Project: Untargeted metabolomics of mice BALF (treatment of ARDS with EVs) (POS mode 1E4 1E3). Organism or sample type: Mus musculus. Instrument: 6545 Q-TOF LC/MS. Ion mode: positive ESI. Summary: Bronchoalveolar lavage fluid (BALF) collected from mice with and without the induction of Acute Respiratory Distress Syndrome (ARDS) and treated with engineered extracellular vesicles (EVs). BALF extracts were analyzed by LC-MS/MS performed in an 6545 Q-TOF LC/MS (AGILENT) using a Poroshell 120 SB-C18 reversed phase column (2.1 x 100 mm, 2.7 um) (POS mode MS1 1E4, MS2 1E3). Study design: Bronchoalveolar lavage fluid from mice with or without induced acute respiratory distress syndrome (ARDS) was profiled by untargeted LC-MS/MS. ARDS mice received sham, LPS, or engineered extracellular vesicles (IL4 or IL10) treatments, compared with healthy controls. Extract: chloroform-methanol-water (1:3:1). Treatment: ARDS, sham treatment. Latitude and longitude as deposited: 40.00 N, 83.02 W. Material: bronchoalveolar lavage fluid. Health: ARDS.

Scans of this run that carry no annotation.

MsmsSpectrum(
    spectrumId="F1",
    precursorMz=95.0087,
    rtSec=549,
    peaks=[(62.946, 5), (75.001, 15), (75.048, 1), (92.993, 35), (93.018, 11), (95.009, 100)]
)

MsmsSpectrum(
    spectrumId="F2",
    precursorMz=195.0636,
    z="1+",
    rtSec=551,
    peaks=[(84.960, 100), (98.986, 14), (99.044, 7), (125.097, 8), (130.946, 9), (133.022, 6), (136.044, 6), (147.019, 6), (148.957, 19), (177.031, 7)]
)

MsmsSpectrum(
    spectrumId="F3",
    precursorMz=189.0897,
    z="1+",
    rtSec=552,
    peaks=[(57.070, 91), (74.931, 99), (79.053, 100), (125.951, 59), (126.949, 38), (127.006, 55), (142.950, 45), (143.040, 41), (144.931, 62), (152.983, 63)]
)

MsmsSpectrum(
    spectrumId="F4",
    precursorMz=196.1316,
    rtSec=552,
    peaks=[(80.948, 1), (150.000, 1), (150.915, 2), (158.035, 1), (164.068, 3), (164.910, 1), (178.087, 1), (196.132, 100)]
)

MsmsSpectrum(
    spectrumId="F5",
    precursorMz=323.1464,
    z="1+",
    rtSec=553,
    peaks=[(145.019, 11), (149.987, 12), (200.104, 12), (209.039, 11), (215.930, 11), (221.117, 13), (222.906, 12), (286.905, 23), (305.141, 20), (323.146, 100)]
)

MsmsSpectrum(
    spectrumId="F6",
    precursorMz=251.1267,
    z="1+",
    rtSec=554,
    peaks=[(84.960, 100), (131.087, 97), (146.939, 47), (163.109, 59), (186.989, 55), (187.045, 53), (193.088, 57), (198.890, 70), (218.972, 66), (233.047, 64)]
)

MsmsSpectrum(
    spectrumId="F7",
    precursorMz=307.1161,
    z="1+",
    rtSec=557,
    peaks=[(126.988, 9), (166.948, 6), (187.098, 7), (243.048, 6), (251.076, 6), (270.905, 8), (275.022, 8), (288.899, 7), (289.107, 6), (307.117, 100)]
)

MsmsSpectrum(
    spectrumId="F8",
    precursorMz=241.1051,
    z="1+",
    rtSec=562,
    peaks=[(88.978, 29), (100.111, 20), (117.002, 25), (136.930, 17), (141.053, 100), (176.948, 16), (190.944, 42), (190.960, 32), (222.918, 15), (241.106, 16)]
)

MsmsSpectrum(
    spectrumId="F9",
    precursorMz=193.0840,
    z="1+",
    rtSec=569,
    peaks=[(84.961, 63), (120.067, 15), (129.006, 31), (131.009, 100), (147.908, 19), (151.918, 39), (160.989, 25), (161.018, 18), (161.056, 24), (176.948, 20)]
)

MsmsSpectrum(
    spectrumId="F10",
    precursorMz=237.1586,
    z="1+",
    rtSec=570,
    peaks=[(67.053, 14), (84.961, 20), (109.102, 6), (140.986, 11), (167.118, 7), (170.935, 11), (183.071, 7), (190.943, 4), (218.936, 17), (237.160, 100)]
)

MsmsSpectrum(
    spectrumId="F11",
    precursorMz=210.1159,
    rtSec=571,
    peaks=[(101.912, 2), (148.960, 13), (160.990, 3), (178.087, 6), (194.016, 6), (194.072, 5), (200.919, 7), (210.116, 100)]
)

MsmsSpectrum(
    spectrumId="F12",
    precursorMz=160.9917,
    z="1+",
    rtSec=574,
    peaks=[(68.981, 8), (84.960, 26), (85.014, 10), (97.005, 3), (117.002, 100), (129.017, 6), (135.083, 4), (142.932, 6), (145.009, 5), (160.992, 37)]
)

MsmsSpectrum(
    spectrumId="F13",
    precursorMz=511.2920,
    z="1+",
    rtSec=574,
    peaks=[(159.089, 5), (169.082, 4), (234.087, 5), (372.971, 5), (382.920, 6), (393.815, 4), (457.305, 10), (475.316, 78), (491.293, 9), (511.290, 100)]
)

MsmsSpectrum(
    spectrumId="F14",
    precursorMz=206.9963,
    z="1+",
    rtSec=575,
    peaks=[(56.966, 14), (58.066, 22), (59.066, 13), (84.962, 21), (116.999, 26), (128.965, 14), (128.986, 23), (156.897, 19), (156.975, 11), (160.992, 100)]
)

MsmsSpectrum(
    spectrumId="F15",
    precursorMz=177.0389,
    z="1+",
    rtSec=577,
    peaks=[(71.078, 8), (84.960, 100), (98.988, 13), (101.025, 11), (108.080, 8), (113.007, 7), (127.004, 8), (134.944, 7), (145.014, 11), (173.024, 8)]
)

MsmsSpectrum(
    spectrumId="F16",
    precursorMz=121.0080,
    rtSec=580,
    peaks=[(88.953, 94), (90.992, 9), (91.033, 10), (93.013, 16), (102.974, 14), (103.000, 19), (103.038, 13), (104.935, 15), (118.956, 8), (121.008, 100)]
)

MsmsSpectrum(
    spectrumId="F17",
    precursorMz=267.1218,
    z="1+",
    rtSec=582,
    peaks=[(84.963, 57), (114.969, 84), (128.944, 58), (136.932, 56), (146.960, 82), (175.042, 67), (199.900, 81), (206.050, 58), (216.946, 58), (220.884, 100)]
)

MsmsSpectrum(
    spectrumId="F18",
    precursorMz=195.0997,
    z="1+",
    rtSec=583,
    peaks=[(76.931, 14), (84.960, 100), (89.000, 7), (93.013, 18), (93.066, 8), (123.081, 9), (125.025, 7), (142.950, 8), (185.900, 11), (195.099, 13)]
)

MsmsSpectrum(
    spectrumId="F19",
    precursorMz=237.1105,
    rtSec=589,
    peaks=[(69.068, 7), (107.086, 3), (190.939, 3), (204.889, 4), (205.013, 5), (218.022, 5), (218.983, 12), (219.016, 10), (219.059, 2), (237.111, 100)]
)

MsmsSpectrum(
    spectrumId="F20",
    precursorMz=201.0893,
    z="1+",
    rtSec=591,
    peaks=[(57.071, 11), (108.978, 8), (111.014, 8), (113.026, 15), (136.933, 100), (146.955, 7), (157.051, 14), (168.958, 6), (168.996, 7), (182.914, 16)]
)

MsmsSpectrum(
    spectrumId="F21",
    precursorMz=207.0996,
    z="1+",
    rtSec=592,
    peaks=[(74.929, 19), (81.017, 31), (84.959, 52), (107.006, 28), (121.007, 20), (130.957, 30), (132.887, 36), (160.940, 29), (189.003, 24), (207.097, 100)]
)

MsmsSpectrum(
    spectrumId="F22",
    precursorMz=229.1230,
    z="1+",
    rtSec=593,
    peaks=[(85.027, 80), (161.915, 20), (164.932, 11), (178.955, 56), (180.989, 100), (182.908, 72), (185.116, 63), (200.888, 11), (212.139, 63), (229.120, 91)]
)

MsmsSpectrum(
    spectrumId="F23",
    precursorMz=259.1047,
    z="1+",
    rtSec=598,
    peaks=[(58.063, 30), (73.064, 65), (84.961, 72), (123.010, 31), (151.006, 31), (153.023, 41), (162.934, 44), (208.966, 39), (217.091, 77), (259.101, 100)]
)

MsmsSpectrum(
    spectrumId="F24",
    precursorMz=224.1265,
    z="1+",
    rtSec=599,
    peaks=[(55.052, 71), (132.883, 61), (157.911, 36), (159.940, 32), (160.992, 73), (164.945, 61), (172.990, 26), (174.002, 66), (180.915, 68), (224.127, 100)]
)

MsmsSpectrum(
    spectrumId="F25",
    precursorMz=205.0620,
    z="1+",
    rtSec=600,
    peaks=[(84.959, 21), (112.084, 11), (124.965, 44), (130.985, 13), (140.960, 22), (149.036, 11), (154.975, 100), (168.994, 23), (172.933, 15), (172.987, 18)]
)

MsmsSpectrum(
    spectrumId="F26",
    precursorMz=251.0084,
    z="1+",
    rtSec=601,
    peaks=[(82.946, 11), (101.062, 20), (111.043, 15), (137.053, 20), (142.985, 16), (158.977, 13), (175.052, 10), (188.973, 65), (190.944, 16), (205.002, 100)]
)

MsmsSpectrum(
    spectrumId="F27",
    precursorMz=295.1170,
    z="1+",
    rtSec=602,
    peaks=[(209.040, 18), (209.075, 19), (217.123, 19), (230.955, 24), (230.978, 21), (238.196, 20), (251.906, 20), (258.948, 21), (263.001, 18), (295.116, 100)]
)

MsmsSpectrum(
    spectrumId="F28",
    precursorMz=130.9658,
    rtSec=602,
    peaks=[(56.965, 2), (70.978, 3), (73.065, 11), (84.961, 100), (85.010, 1), (98.977, 2), (102.999, 2), (114.970, 7), (130.965, 56)]
)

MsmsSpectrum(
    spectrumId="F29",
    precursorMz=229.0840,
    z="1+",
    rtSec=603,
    peaks=[(61.041, 62), (88.955, 62), (153.020, 100), (159.118, 74), (164.938, 74), (178.971, 78), (180.996, 67), (182.965, 77), (183.071, 95), (196.854, 68)]
)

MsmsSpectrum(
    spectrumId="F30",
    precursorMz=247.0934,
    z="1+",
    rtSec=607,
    peaks=[(111.043, 28), (118.945, 36), (129.015, 27), (136.931, 57), (140.917, 100), (142.981, 29), (157.055, 40), (170.926, 56), (181.996, 23), (196.989, 25)]
)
